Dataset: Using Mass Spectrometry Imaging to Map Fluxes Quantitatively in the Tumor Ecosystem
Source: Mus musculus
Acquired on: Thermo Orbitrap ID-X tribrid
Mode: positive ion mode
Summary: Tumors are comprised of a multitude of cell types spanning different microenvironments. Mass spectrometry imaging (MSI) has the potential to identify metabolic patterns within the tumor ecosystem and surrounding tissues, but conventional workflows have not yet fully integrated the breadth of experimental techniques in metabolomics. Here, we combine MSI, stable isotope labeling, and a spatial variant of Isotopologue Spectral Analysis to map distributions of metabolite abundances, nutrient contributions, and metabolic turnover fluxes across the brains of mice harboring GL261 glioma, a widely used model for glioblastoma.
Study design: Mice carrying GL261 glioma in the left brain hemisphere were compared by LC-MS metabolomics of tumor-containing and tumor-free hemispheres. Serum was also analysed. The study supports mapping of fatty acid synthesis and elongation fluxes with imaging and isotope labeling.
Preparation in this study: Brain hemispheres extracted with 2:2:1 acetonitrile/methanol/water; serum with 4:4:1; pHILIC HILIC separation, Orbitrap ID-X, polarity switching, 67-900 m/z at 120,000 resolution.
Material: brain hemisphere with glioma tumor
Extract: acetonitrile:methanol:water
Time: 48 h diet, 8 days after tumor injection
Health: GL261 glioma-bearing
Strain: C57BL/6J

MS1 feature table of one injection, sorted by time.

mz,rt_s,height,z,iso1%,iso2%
128.071,313,1.0e4,-,-,-
170.090,314,6.8e4,-,-,-
121.966,314,6.4e4,-,-,-
104.070,314,2.8e4,-,-,-
123.964,314,2.7e4,-,-,-
201.016,314,2.5e4,-,-,-
133.060,314,2.0e4,-,-,-
134.081,314,1.9e4,-,-,-
262.217,314,1.8e4,-,-,-
137.046,314,1.6e4,-,-,-
146.092,314,1.5e4,-,-,-
130.086,314,9.2e3,-,-,-
300.975,314,7.9e3,-,-,-
163.108,316,4.3e4,-,-,-
171.096,316,3.3e4,-,-,-
229.155,316,3.1e4,-,-,-
174.033,316,2.5e4,-,-,-
95.060,316,2.1e4,-,-,-
88.112,316,2.1e4,-,-,-
126.103,316,1.6e4,-,-,-
344.091,316,1.0e4,-,-,-
206.102,318,6.5e4,-,-,-
119.048,318,6.0e4,-,-,-
118.064,318,5.2e4,-,-,-
147.043,318,3.9e4,-,-,-
123.055,318,3.7e4,-,-,-
158.154,318,1.3e4,-,-,-
109.076,318,9.5e3,-,-,-
162.124,322,6.4e4,-,-,-
102.090,322,5.7e4,-,-,-
162.102,322,5.2e4,-,-,-
162.062,322,5.0e4,-,-,-
162.162,322,3.9e4,-,-,-
162.097,322,3.7e4,-,-,-
162.090,322,3.0e4,-,-,-
112.050,322,2.6e4,-,-,-
161.092,322,2.6e4,-,-,-
106.052,322,1.7e4,-,-,-
162.147,322,1.5e4,-,-,-
92.057,322,1.5e4,-,-,-
247.165,324,4.5e4,-,-,-
332.075,324,3.7e4,-,-,-
103.038,324,3.5e4,-,-,-
123.043,324,2.9e4,-,-,-
116.143,324,2.7e4,-,-,-
176.971,324,2.5e4,-,-,-
162.732,324,2.5e4,-,-,-
305.298,324,2.4e4,-,-,-
158.154,324,2.3e4,-,-,-
293.267,324,2.3e4,-,-,-
165.052,326,6.3e4,-,-,-
85.028,326,4.7e4,-,-,-
248.113,326,4.6e4,-,-,-
190.107,326,4.3e4,-,-,-
144.065,326,4.1e4,-,-,-
138.091,326,3.7e4,-,-,-
161.130,326,2.2e4,-,-,-
145.985,326,2.2e4,-,-,-
393.831,326,1.7e4,-,-,-
166.053,328,5.1e4,-,-,-
137.060,328,1.8e4,-,-,-
148.060,328,1.5e4,-,-,-
123.964,329,5.0e4,-,-,-
87.044,329,2.8e4,-,-,-
202.180,329,2.1e4,-,-,-
332.325,331,6.3e4,-,-,-
114.066,331,5.5e4,-,-,-
322.107,331,4.9e4,-,-,-
123.055,331,4.7e4,-,-,-
314.085,331,4.1e4,-,-,-
88.112,331,2.8e4,-,-,-
149.027,331,1.7e4,-,-,-
203.085,331,1.5e4,-,-,-
250.941,331,1.0e4,-,-,-
84.044,331,1.0e4,-,-,-
120.065,331,9.6e3,-,-,-
233.915,333,6.6e4,-,-,-
136.062,333,3.5e4,-,-,-
194.066,333,2.8e4,-,-,-
376.017,333,2.5e4,-,-,-
166.107,333,1.9e4,-,-,-
219.995,333,1.8e4,-,-,-
383.039,333,1.8e4,-,-,-
453.995,333,1.6e4,-,-,-
760.585,333,1.2e4,-,-,-
379.976,333,1.2e4,-,-,-
237.911,333,1.2e4,-,-,-
167.048,333,1.2e4,-,-,-
133.063,333,1.1e4,-,-,-
260.074,333,1.1e4,-,-,-
309.094,333,9.7e3,-,-,-
121.086,333,8.2e3,-,-,-
358.990,333,6.1e3,-,-,-
380.973,335,4.3e4,-,-,-
389.086,335,3.9e4,-,-,-
387.019,335,3.6e4,-,-,-
199.021,335,3.5e4,-,-,-
177.039,335,3.2e4,-,-,-
340.980,335,3.1e4,-,-,-
375.054,335,2.6e4,-,-,-
104.037,335,2.6e4,-,-,-
176.092,335,2.5e4,-,-,-
361.057,335,2.3e4,-,-,-
276.999,335,1.6e4,-,-,-
458.950,335,1.6e4,-,-,-
130.050,335,1.5e4,-,-,-
368.083,335,1.5e4,-,-,-
147.984,335,1.4e4,-,-,-
373.038,335,1.3e4,-,-,-
302.995,335,1.3e4,-,-,-
137.046,335,1.2e4,-,-,-
665.583,335,1.1e4,-,-,-
364.117,335,9.8e3,-,-,-
280.103,335,8.0e3,-,-,-
245.113,335,7.8e3,-,-,-
365.105,335,7.8e3,-,-,-
214.253,335,7.0e3,-,-,-
74.096,335,6.7e3,-,-,-
237.006,335,6.2e3,-,-,-
128.071,335,6.2e3,-,-,-
329.016,335,6.1e3,-,-,-
111.055,335,5.9e3,-,-,-
236.073,335,5.9e3,-,-,-
107.060,335,5.8e3,-,-,-
208.064,335,5.5e3,-,-,-
80.024,335,5.3e3,-,-,-
106.049,335,4.4e3,-,-,-
194.085,336,3.6e4,-,-,-
148.060,336,3.2e4,-,-,-
130.159,336,2.4e4,-,-,-
100.076,336,2.1e4,-,-,-
386.023,336,1.2e4,-,-,-
231.097,336,1.2e4,-,-,-
105.954,336,8.5e3,-,-,-
86.096,336,7.2e3,-,-,-
163.053,336,5.5e3,-,-,-
362.369,336,3.5e3,-,-,-
113.060,336,3.0e3,-,-,-
114.066,338,5.6e4,-,-,-
166.107,338,4.3e4,-,-,-
239.139,338,3.6e4,-,-,-
80.049,338,3.5e4,-,-,-
246.145,338,3.3e4,-,-,-
221.003,338,2.2e4,-,-,-
202.180,338,2.1e4,-,-,-
189.087,338,2.0e4,-,-,-
309.042,338,1.8e4,-,-,-
616.177,338,1.6e4,-,-,-
261.058,338,1.4e4,-,-,-
217.155,338,1.3e4,-,-,-
464.997,338,1.3e4,-,-,-
371.113,338,1.2e4,-,-,-
148.097,338,1.2e4,-,-,-
130.086,338,1.1e4,-,-,-
83.060,338,1.1e4,-,-,-
291.069,338,9.2e3,-,-,-
99.055,338,6.5e3,-,-,-
206.154,338,6.2e3,-,-,-
120.081,338,5.7e3,-,-,-
138.066,338,5.5e3,-,-,-
191.091,338,5.5e3,-,-,-
276.195,338,5.3e3,-,-,-
194.117,338,5.1e3,-,-,-
215.102,338,4.8e3,-,-,-
222.149,338,4.7e3,-,-,-
139.050,338,4.7e3,-,-,-
152.082,338,4.6e3,-,-,-
212.237,338,3.4e3,-,-,-
179.048,338,3.2e3,-,-,-
332.325,340,6.8e4,1,23,-
277.089,340,6.2e4,1,8,-
123.055,340,4.4e4,1,7,-
172.206,340,2.7e4,-,-,-
220.082,340,1.8e4,-,-,-
90.091,340,1.4e4,-,-,-
284.080,340,1.3e4,-,-,-
320.091,340,1.2e4,-,-,-
250.051,340,1.1e4,-,-,-
265.080,340,1.1e4,-,-,-
236.938,340,1.0e4,-,-,-
103.075,340,9.9e3,-,-,-
336.290,340,9.4e3,-,-,-
131.118,340,8.5e3,-,-,-
357.213,340,8.1e3,-,-,-
89.060,340,7.7e3,-,-,-
405.144,340,7.6e3,-,-,-
236.977,340,6.7e3,-,-,-
360.355,340,6.6e3,-,-,-
110.071,340,6.1e3,-,-,-
109.076,340,4.7e3,-,-,-
126.065,340,4.2e3,-,-,-
127.086,340,4.0e3,-,-,-
363.090,340,4.0e3,-,-,-
238.068,340,3.8e3,-,-,-
691.598,340,3.7e3,-,-,-
113.107,340,3.7e3,-,-,-
131.081,340,2.9e3,-,-,-
308.091,342,6.4e4,-,-,-
132.066,342,6.1e4,-,-,-
102.127,342,2.9e4,-,-,-
